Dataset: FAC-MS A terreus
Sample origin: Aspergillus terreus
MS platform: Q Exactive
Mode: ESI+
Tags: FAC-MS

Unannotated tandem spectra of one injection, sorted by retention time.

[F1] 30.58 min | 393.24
{(144.0659 7) (149.0236 21) (150.0270 12) (170.0968 4) (184.1124 65) (210.0918 5) (212.1074 100) (256.1295 36) (316.1507 6)}

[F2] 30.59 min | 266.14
{(98.9848 5) (120.0449 4) (205.0864 4) (238.0978 51) (239.1014 5) (248.0822 100) (248.1282 13) (249.0662 8) (249.0856 10) (266.1391 50)}

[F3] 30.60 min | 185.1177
{(67.0551 11) (69.0707 44) (71.0500 12) (79.0549 13) (81.0706 25) (83.0863 18) (84.9604 40) (85.0655 14) (93.0705 45) (95.0861 20) (97.0654 18) (97.1017 13) (99.0446 12) (102.9709 13) (107.0860 90) (109.0653 31) (109.1017 18) (117.0550 29) (121.1015 60) (123.1172 23) (125.0964 35) (125.9866 15) (133.1014 18) (139.1119 54) (149.0963 63) (149.1326 23) (167.1069 100) (185.1173 33)}

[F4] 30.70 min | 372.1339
{(249.0662 19) (266.0927 3) (311.1180 7) (337.0970 100) (338.1006 11)}

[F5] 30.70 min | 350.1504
{(74.0973 4) (84.0815 9) (85.0655 5) (186.0916 11) (249.0663 42) (257.1332 4) (276.0771 19) (332.1393 100) (333.1429 11) (334.0651 4) (350.1500 7)}

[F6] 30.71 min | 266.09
{(98.9848 4) (179.1067 4) (205.0863 31) (220.0972 4) (220.1335 4) (238.0978 33) (248.0822 63) (248.1283 100) (249.0660 9) (249.0855 6) (249.1320 6) (266.0932 8)}

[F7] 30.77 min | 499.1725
{(58.0660 10) (61.0405 59) (171.0807 6) (172.0885 24) (203.0341 22) (259.0757 26) (275.0705 64) (276.0741 6) (287.0706 85) (288.0741 14) (293.0811 8) (303.0655 100) (304.0685 14) (313.0500 7) (315.1017 21) (321.0761 18) (327.1016 29) (331.0595 11) (333.1125 6) (343.0965 29) (344.1036 11) (346.1201 6) (349.0706 46) (350.0745 7) (381.0979 5) (389.1022 14) (421.1291 74) (422.1327 13)}

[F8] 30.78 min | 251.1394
{(59.0501 12) (98.9848 4) (123.0809 7) (149.0236 77) (152.0470 5) (177.0551 9) (177.1026 100) (178.1058 5) (209.1289 56) (210.1324 4)}

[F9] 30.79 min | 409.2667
{(128.0710 100) (129.0743 4) (165.0662 3) (174.0553 4) (214.1230 61) (215.1265 23)}

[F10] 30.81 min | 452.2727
{(116.0710 11) (153.1024 5) (213.1236 75) (241.0610 3) (295.1768 100) (296.1803 6) (327.2026 6) (339.1659 4) (371.1925 91) (372.1961 8) (403.2186 3)}

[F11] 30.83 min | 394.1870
{(149.0236 4) (150.0269 4) (158.0813 4) (170.0967 6) (184.1123 67) (185.1156 6) (212.1071 100) (213.1104 7) (240.1344 11) (256.1293 18) (257.1329 3) (316.1501 10)}

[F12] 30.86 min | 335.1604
{(97.0655 3) (149.0237 4) (160.0760 9) (169.0763 3) (181.0891 4) (196.1126 11) (214.1230 100) (215.1265 8) (227.0820 4) (245.0925 79) (246.0960 7) (267.1128 4) (299.1391 6) (300.1471 7)}

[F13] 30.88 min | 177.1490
{(59.0500 80) (121.1016 4) (149.0236 100) (150.0269 7)}

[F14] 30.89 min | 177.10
{(59.0500 79) (121.1016 5) (149.0236 100) (150.0269 7) (177.1025 21)}

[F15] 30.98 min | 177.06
{(59.0501 73) (121.1017 5) (149.0237 100) (150.0270 5)}

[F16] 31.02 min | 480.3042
{(116.0710 11) (153.1024 4) (213.1236 67) (214.1273 4) (245.1497 4) (295.1767 100) (296.1803 10) (327.2029 6) (339.1661 4) (371.1924 100) (372.1958 12)}

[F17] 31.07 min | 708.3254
{(60.0817 6) (86.0607 74) (88.0400 14) (127.0328 3) (144.1021 56) (185.0985 41) (186.1069 14) (225.1240 8) (253.1338 38) (265.1339 7) (281.1288 8) (327.1339 14) (385.0851 18) (424.1876 100) (425.1902 16) (444.1597 23) (445.1635 5) (531.1964 8) (537.2350 6) (590.2689 3)}

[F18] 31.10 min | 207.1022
{(73.0657 6) (84.9605 15) (102.9709 4) (107.0498 14) (119.0497 5) (125.9867 7) (133.0652 4) (133.1015 2) (135.0444 50) (136.0477 3) (143.0858 2) (143.9972 2) (147.0444 6) (161.0965 38) (162.0998 3) (163.0757 3) (188.1075 4) (189.0915 67) (190.0948 5) (207.1021 100)}

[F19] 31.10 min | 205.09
{(57.0708 7) (109.1018 4) (123.1173 33) (124.1206 6) (149.0237 100) (150.0270 4) (163.0757 5) (169.1226 4) (188.1074 12)}

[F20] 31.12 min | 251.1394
{(149.0236 18) (149.1076 3) (177.1025 100) (178.1059 6) (209.1288 57) (210.1324 4)}

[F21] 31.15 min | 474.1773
{(59.0500 4) (86.0971 4) (121.0287 4) (203.0344 20) (225.0662 4) (232.0885 4) (233.0959 4) (259.0759 30) (260.0813 5) (275.0705 76) (276.0739 9) (277.0865 8) (287.0707 94) (288.0736 8) (293.0811 12) (303.0656 100) (304.0686 15) (305.0800 4) (313.0500 6) (321.0760 20) (331.0602 13) (335.0911 4) (349.0706 35) (350.0743 4) (421.1298 5)}

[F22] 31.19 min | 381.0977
{(69.0344 4) (97.0654 4) (121.0288 4) (131.0495 11) (145.0287 3) (159.0442 8) (175.0393 3) (203.0343 12) (231.0810 7) (247.0756 12) (248.0834 5) (249.0661 15) (259.0757 42) (260.0810 5) (275.0705 100) (276.0741 10) (277.0861 4) (287.0705 38) (288.0735 6) (293.0812 8) (303.0655 23) (331.0598 5)}

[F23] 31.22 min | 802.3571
{(249.0663 23) (261.0666 6) (278.0928 25) (323.1182 14) (366.1238 100) (367.1267 7) (384.1346 16)}

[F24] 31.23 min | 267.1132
{(91.0549 3) (95.0861 2) (98.9848 28) (120.0448 78) (120.0812 21) (121.0482 3) (146.0239 12) (146.0603 2) (148.0395 5) (177.1028 3) (205.0863 3) (222.0917 5) (248.0813 2) (248.1285 10) (249.0662 10) (249.1026 3) (249.1321 3) (250.0697 5) (250.0865 6) (267.1131 100)}

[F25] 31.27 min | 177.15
{(59.0500 80) (121.1015 5) (149.0235 100) (150.0268 6)}

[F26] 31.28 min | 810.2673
{(249.0663 25) (261.0662 7) (278.0930 23) (323.1179 14) (366.1239 100) (367.1278 12) (384.1350 18)}

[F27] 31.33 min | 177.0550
{(59.0500 78) (121.1016 4) (149.0236 100) (150.0269 6)}

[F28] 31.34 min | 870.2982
{(173.0969 4) (203.0342 100) (221.0446 8) (249.0398 15) (303.0659 8) (317.1179 5) (329.1173 5) (345.1125 22) (347.1289 4) (349.0708 22) (363.1226 4) (367.0806 10) (391.1180 65) (392.1219 6) (409.1292 73) (410.1332 4)}

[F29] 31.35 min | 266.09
{(91.0549 5) (98.9847 4) (120.0448 100) (120.0811 25) (146.0238 15) (146.0602 4) (148.0395 6) (222.0917 5) (248.0821 4) (248.1285 4) (249.0661 49) (249.1023 5) (250.0695 4) (250.0865 8) (266.0927 21)}

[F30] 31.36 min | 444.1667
{(159.0444 3) (173.0965 4) (203.0342 100) (204.0376 7) (221.0448 5) (249.0399 6) (275.0706 5) (303.0656 13) (317.1175 12) (329.1175 4) (345.1123 20) (349.0708 15) (391.1183 17) (409.1292 10)}

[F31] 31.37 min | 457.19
{(81.0706 42) (95.0862 57) (107.0860 41) (109.1017 64) (111.0811 36) (121.0652 35) (121.1017 55) (147.1171 39) (171.1171 35) (173.0966 60) (195.0655 39) (199.1124 53) (201.1279 37) (213.1278 40) (223.1484 33) (225.1279 38) (227.1071 68) (227.1436 73) (241.1222 43) (265.1594 66) (267.1749 38) (281.1537 41) (283.1696 52) (293.1540 61) (321.1486 99) (339.1598 34) (421.2751 74) (439.2854 100)}

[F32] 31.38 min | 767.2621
{(249.0662 27) (261.0662 8) (278.0927 27) (323.1177 15) (366.1237 100) (367.1269 11) (384.1348 14)}

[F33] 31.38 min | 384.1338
{(107.0497 3) (249.0662 94) (250.0696 9) (261.0662 20) (278.0928 29) (279.0963 3) (323.1180 30) (324.1210 4) (366.1234 100) (367.1271 15)}

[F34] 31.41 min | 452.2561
{(180.0659 6) (196.0609 77) (197.0643 6) (225.0662 64) (226.0699 6) (230.1180 8) (241.0612 4) (244.1337 100) (245.1371 8) (258.1494 17) (301.1916 15)}

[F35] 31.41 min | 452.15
{(98.0971 3) (180.0659 5) (196.0608 80) (197.0641 4) (225.0662 64) (226.0699 4) (230.1180 10) (241.0610 4) (244.1336 100) (245.1373 4) (258.1493 18) (301.1914 15)}

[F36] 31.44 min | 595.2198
{(83.0499 12) (85.0404 19) (86.0971 10) (105.0341 68) (105.0704 12) (130.0655 4) (132.0810 4) (148.0760 4) (158.0604 6) (160.0760 62) (198.0915 4) (210.0551 7) (214.0826 9) (249.0662 10) (250.0869 9) (264.0772 100) (265.0806 14) (381.0873 11) (389.0917 16) (423.1466 12) (435.1350 10) (443.1404 4) (444.1352 7) (462.1467 4) (463.1300 51) (464.1340 9) (517.1777 9) (518.1817 4)}

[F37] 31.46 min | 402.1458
{(70.0660 5) (86.0609 5) (107.0497 4) (120.0449 72) (120.0812 5) (132.0447 9) (136.0761 4) (159.0556 89) (160.0590 6) (214.1232 4) (249.0663 61) (250.0703 6) (261.0663 9) (265.0612 100) (266.0648 10) (278.0930 77) (279.0962 8) (296.1036 42) (297.1069 5) (323.1178 4) (366.1240 5) (384.1348 37) (385.1388 5) (402.1459 7)}

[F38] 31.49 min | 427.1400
{(107.0497 3) (120.0449 4) (131.0495 8) (159.0444 11) (161.0966 4) (173.0965 4) (175.0394 7) (203.0343 100) (204.0378 8) (259.0760 4) (275.0708 9) (303.0657 9) (309.0763 7) (317.1176 14) (318.1220 3) (335.1278 6) (345.1122 8) (349.0707 3) (363.1234 4)}

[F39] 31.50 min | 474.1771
{(59.0501 3) (121.0288 3) (131.0496 6) (159.0445 4) (173.0966 3) (203.0343 17) (217.0502 3) (247.0759 4) (247.1120 4) (259.0760 30) (260.0825 5) (261.0915 3) (275.0709 75) (276.0743 8) (277.0867 5) (287.0709 90) (288.0745 8) (293.0812 11) (301.0863 3) (303.0658 100) (304.0689 11) (313.0499 7) (321.0763 17) (331.0602 13) (335.0912 3) (349.0710 37) (350.0738 3) (421.1300 4)}

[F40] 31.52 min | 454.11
{(196.0609 10) (197.0644 8) (198.0224 8) (225.0663 100) (226.0699 17) (231.1217 3) (244.1338 23) (245.1373 32) (246.1402 4) (258.1495 4) (259.1531 6) (302.1948 5)}

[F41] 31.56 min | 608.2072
{(60.0817 19) (91.0549 6) (127.0328 100) (149.0236 3) (177.0188 9) (185.0986 26) (267.1131 35) (295.1327 6) (311.0556 9) (379.1185 12) (505.1445 18) (564.2168 34) (565.2200 3)}

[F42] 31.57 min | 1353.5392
{(110.0718 33) (121.0288 49) (136.0761 4) (237.0988 5) (239.1143 4) (243.1019 10) (265.0937 5) (277.0867 7) (291.1385 9) (293.0812 5) (301.1298 4) (319.1328 15) (337.1427 5) (347.1273 24) (365.1382 100) (366.1421 10) (471.1572 4) (526.1993 4) (554.1926 4) (572.2032 5) (663.2582 6) (681.2697 5) (709.2626 7) (816.3369 4) (844.3320 7) (872.3260 5) (961.4081 4) (989.4099 5)}

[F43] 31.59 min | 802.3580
{(249.0664 22) (261.0663 6) (278.0930 24) (323.1180 15) (366.1240 100) (367.1269 13) (384.1348 17)}

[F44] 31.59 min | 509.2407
{(136.0764 3) (154.0867 29) (177.1026 14) (178.0868 11) (191.1074 6) (195.1134 36) (198.1283 32) (206.0818 100) (221.0927 17) (223.1083 31) (224.0931 10) (225.0668 5) (241.1189 13) (267.0984 9) (422.2097 17) (445.2255 3) (491.2325 11) (509.2415 10)}

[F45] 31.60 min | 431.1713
{(86.0971 3) (98.9847 5) (107.0496 4) (109.1017 3) (121.0289 100) (122.0322 4) (135.0444 15) (147.0443 3) (153.0549 20) (161.0965 5) (173.0964 17) (191.1070 41) (233.1177 6) (261.1130 3) (325.1426 7) (353.1385 5) (367.1292 6) (395.2949 3)}

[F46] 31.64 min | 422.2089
{(120.0448 6) (166.0502 8) (214.0865 5) (225.0662 11) (285.1601 100) (286.1635 11) (303.1707 5) (422.2081 4)}

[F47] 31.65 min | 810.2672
{(249.0663 25) (261.0661 5) (278.0928 24) (323.1179 15) (366.1237 100) (367.1275 14) (384.1349 19)}

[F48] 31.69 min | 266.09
{(91.0549 3) (98.9848 7) (120.0448 80) (120.0812 19) (146.0240 13) (148.0396 5) (222.0920 5) (222.1129 10) (225.0662 7) (239.0818 3) (248.0825 6) (249.0663 100) (249.1017 3) (250.0703 6) (250.0864 6) (266.0929 43)}

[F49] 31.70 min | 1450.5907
{(110.0718 42) (121.0288 39) (243.1022 7) (291.1384 5) (301.1300 5) (319.1327 10) (347.1275 26) (365.1379 74) (366.1422 8) (526.1978 5) (554.1929 8) (572.2043 12) (663.2574 11) (665.2366 7) (681.2682 19) (691.2532 5) (709.2618 21) (798.3263 5) (800.3060 6) (816.3359 31) (826.3207 18) (827.3255 6) (844.3301 49) (845.3350 13) (872.3257 100) (873.3304 21) (943.4005 6) (971.3928 5)}

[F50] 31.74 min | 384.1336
{(249.0662 93) (250.0697 7) (261.0662 19) (278.0928 27) (323.1179 31) (324.1215 3) (366.1235 100) (367.1270 13) (384.1347 3)}

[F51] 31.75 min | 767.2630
{(249.0662 29) (261.0662 8) (278.0926 23) (323.1179 14) (366.1237 100) (367.1268 11) (384.1346 15)}
